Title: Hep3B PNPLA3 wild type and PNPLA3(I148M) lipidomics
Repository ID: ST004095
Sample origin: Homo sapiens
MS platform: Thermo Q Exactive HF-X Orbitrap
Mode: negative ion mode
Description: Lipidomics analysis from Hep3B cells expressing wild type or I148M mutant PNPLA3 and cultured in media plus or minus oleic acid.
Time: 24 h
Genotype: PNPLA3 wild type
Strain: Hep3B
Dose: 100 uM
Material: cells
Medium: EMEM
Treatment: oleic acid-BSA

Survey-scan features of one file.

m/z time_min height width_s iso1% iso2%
731.4860 9.31 4.8e4 9 - -
832.5098 9.33 4.8e4 8 - -
333.0953 9.33 4.4e4 8 - -
280.9830 9.34 6.5e4 18 - -
794.5546 9.34 6.2e4 12 - -
730.4670 9.34 5.0e4 10 - -
940.5677 9.35 3.8e5 6 53 18
295.2278 9.35 4.7e4 30 - -
748.6162 9.35 4.2e4 8 - -
804.5209 9.37 3.4e5 8 45 -
949.5087 9.37 1.2e5 7 - -
907.4924 9.37 8.1e4 9 59 -
1017.4961 9.37 7.2e4 8 - -
1287.7417 9.37 6.1e4 8 - -
901.4760 9.37 4.3e4 17 - -
839.5060 9.39 2.5e5 6 51 15
810.5059 9.39 8.7e4 4 - -
1086.6809 9.39 7.7e4 9 79 -
227.0922 9.39 5.3e4 45 - -
294.9822 9.39 4.5e4 16 - -
742.5495 9.40 2.5e5 9 40 -
836.5457 9.40 2.3e5 14 62 -
916.5332 9.40 8.7e4 16 64 -
946.4601 9.40 6.5e4 14 - -
754.5045 9.42 1.1e5 8 47 -
871.5487 9.42 5.2e4 9 - -
401.0826 9.42 4.8e4 26 - -
630.4509 9.42 4.6e4 12 - -
924.5762 9.43 6.5e4 11 62 -
786.5308 9.43 6.2e4 22 - -
660.4613 9.44 4.2e5 16 37 -
816.5013 9.44 4.2e5 18 - -
689.4957 9.44 1.5e5 15 - -
866.5174 9.44 7.5e4 14 - -
878.4710 9.44 7.3e4 14 - -
918.5476 9.44 7.1e4 8 - -
752.5260 9.44 6.5e4 14 - -
818.5082 9.44 5.9e4 12 - -
694.5037 9.44 4.4e4 15 - -
788.5242 9.46 6.4e4 14 - -
359.0709 9.46 5.0e4 42 - -
1020.4626 9.46 4.3e4 10 66 -
1452.0270 9.48 6.0e4 7 - -
765.5045 9.48 5.5e4 11 - -
688.4922 9.49 3.9e5 18 - -
975.5226 9.49 1.3e5 6 45 -
952.4760 9.49 9.2e4 14 43 -
608.4512 9.49 9.2e4 9 - -
369.3373 9.49 6.6e4 9 - -
748.1396 9.49 4.3e4 8 - -
680.4662 9.51 2.4e5 7 44 -
884.4886 9.51 1.5e5 13 50 -
748.5924 9.51 7.2e4 9 - -
540.4633 9.51 5.5e4 6 - -
215.0920 9.51 4.3e4 18 - -
817.5045 9.52 2.0e5 17 - -
756.4823 9.52 6.2e4 23 - -
783.5171 9.52 5.2e4 6 - -
958.4376 9.52 4.6e4 7 - -
964.4539 9.52 4.6e4 5 - -
706.4659 9.55 2.8e5 9 38 -
828.4797 9.55 2.4e5 10 41 17
890.4498 9.55 5.9e4 12 41 -
564.4033 9.57 3.1e5 7 25 -
733.5045 9.57 2.3e5 6 49 13
869.5198 9.57 1.0e5 5 59 -
896.4678 9.57 8.9e4 11 47 -
207.0883 9.57 7.4e4 34 - -
874.4839 9.57 4.9e4 8 - -
721.5507 9.58 4.0e5 12 45 11
744.5198 9.58 7.3e4 13 - -
666.4927 9.58 4.9e4 10 - -
652.4559 9.61 7.0e4 11 - -
874.5606 9.63 2.7e5 14 57 23
771.4763 9.63 4.3e4 6 - -
842.5165 9.64 4.0e5 23 56 14
951.2347 9.64 1.4e5 5 89 88
775.6160 9.64 8.2e4 21 - -
242.9944 9.64 5.1e4 9 - -
774.1273 9.64 4.4e4 9 - -
854.4958 9.66 2.1e5 6 52 -
910.5044 9.66 1.2e5 18 59 -
774.6119 9.66 8.7e4 12 - -
223.0280 9.66 6.5e4 6 - -
978.4925 9.66 5.9e4 12 - -
972.4736 9.66 5.9e4 5 - -
818.5553 9.66 5.1e4 20 - -
1040.4609 9.66 4.7e4 8 - -
812.5446 9.66 4.6e4 9 - -
714.5076 9.67 3.6e5 27 43 -
315.2538 9.67 4.4e4 13 - -
831.6448 9.67 4.3e4 8 - -
922.4841 9.69 8.1e4 6 - -
793.5030 9.70 2.0e5 7 46 -
993.4936 9.70 1.8e5 5 34 -
573.4161 9.70 1.6e5 9 44 -
474.2853 9.70 5.6e4 8 - -
723.6256 9.70 4.3e4 12 - -
229.1078 9.70 4.2e4 12 - -
1084.6634 9.72 3.3e5 8 60 32
214.1345 9.72 1.6e5 157 - -
780.5190 9.72 1.5e5 13 44 -
1225.7433 9.72 1.0e5 15 87 -
805.4847 9.72 8.9e4 7 - -
1038.6586 9.72 7.9e4 5 - -
1587.0471 9.72 7.9e4 4 - -
778.5419 9.72 5.4e4 12 - -
297.2434 9.72 5.4e4 28 - -
1339.7336 9.73 1.2e5 10 95 -
893.5358 9.73 8.3e4 17 - -
326.1874 9.73 5.4e4 20 - -
765.5763 9.76 1.2e5 11 - -
732.4449 9.76 5.3e4 5 - -
333.0954 9.76 4.5e4 13 - -
900.5758 9.77 1.4e5 16 66 -
794.5554 9.77 7.6e4 8 - -
248.9525 9.77 6.7e4 7 - -
904.4876 9.77 6.6e4 14 - -
1081.4784 9.79 8.4e4 8 - -
901.5064 9.81 9.6e4 17 - -
1155.4831 9.81 7.2e4 7 - -
764.6057 9.81 7.1e4 16 - -
825.5931 9.81 6.4e4 10 - -
212.8811 9.81 6.2e4 12 - -
830.5950 9.81 5.3e4 18 - -
1613.0621 9.82 2.0e5 8 126 47
764.5242 9.82 2.0e5 11 43 -
214.4005 9.82 1.9e5 21 - -
883.0590 9.82 1.5e5 6 - -
727.6482 9.82 1.3e5 13 - -
210.8836 9.82 8.4e4 18 - -
744.5957 9.82 7.4e4 22 - -
302.8304 9.82 6.9e4 18 - -
1149.4649 9.82 5.8e4 4 - -
299.9188 9.83 2.4e5 16 - -
859.5868 9.83 1.8e5 13 63 -
1572.0824 9.83 1.3e5 9 88 52
1790.0531 9.83 1.1e5 4 89 -
1087.4950 9.83 1.1e5 10 - -
967.4959 9.83 9.2e4 8 77 -
1082.4811 9.83 8.7e4 5 - -
482.3353 9.83 8.0e4 10 - -
773.6417 9.83 5.7e4 12 - -
846.5298 9.83 5.6e4 11 - -
1019.5086 9.85 3.3e5 7 69 -
1013.4926 9.85 2.4e5 7 61 -
875.9323 9.85 1.0e5 7 - -
743.6347 9.85 9.2e4 13 - -
220.8833 9.85 8.9e4 7 - -
891.2374 9.85 8.6e4 6 - -
748.6188 9.85 7.3e4 10 - -
221.1347 9.85 7.1e4 7 - -
787.4748 9.85 6.6e4 19 - -
922.6108 9.86 9.8e4 14 - -
1667.0376 9.86 8.9e4 4 - -
737.5780 9.86 7.7e4 12 - -
839.6189 9.86 7.7e4 17 - -
311.2227 9.86 5.3e4 28 - -
462.3229 9.86 5.1e4 11 - -
707.4671 9.88 7.0e4 10 - -
771.5741 9.88 5.9e4 15 - -
754.4639 9.89 2.0e5 8 51 -
756.5188 9.89 6.6e4 7 - -
297.2434 9.89 5.0e4 11 - -
227.0922 9.89 4.9e4 12 - -
1512.0252 9.89 4.8e4 6 - -
872.4680 9.91 1.0e5 7 60 -
850.4841 9.91 8.8e4 5 - -
664.4775 9.91 8.4e4 8 - -
940.4558 9.91 6.6e4 5 - -
763.5616 9.92 2.8e5 8 - -
804.4791 9.92 2.7e5 7 57 -
836.5428 9.92 2.4e5 21 64 23
710.4762 9.92 7.7e4 8 - -
911.5085 9.92 5.7e4 7 - -
384.9354 9.92 5.5e4 10 - -
904.4869 9.92 4.7e4 8 - -
718.4823 9.94 2.7e5 7 - -
822.4518 9.94 9.9e4 5 57 -
783.5864 9.94 6.9e4 6 - -
866.4505 9.94 6.8e4 7 - -
800.4742 9.94 6.5e4 6 74 -
486.9970 9.94 4.2e4 4 - -
329.0324 9.96 6.9e4 10 - -
764.5651 9.97 1.3e5 9 38 -
228.9053 9.97 5.2e4 16 - -
936.5193 9.97 5.0e4 7 - -
426.4039 9.97 4.3e4 5 - -
676.4928 9.98 5.9e4 12 - -
660.4613 9.98 4.6e4 9 - -
803.5538 10.00 1.3e5 17 - -
780.4803 10.00 1.2e5 13 - -
748.4884 10.01 4.0e5 4 46 -
730.5477 10.01 1.9e5 8 39 -
898.4827 10.01 1.7e5 7 61 -
876.5016 10.01 1.4e5 7 51 -
1297.7636 10.01 9.7e4 10 52 -
892.4663 10.01 9.4e4 6 - -
966.4703 10.01 9.4e4 5 - -
619.4668 10.01 5.3e4 16 - -
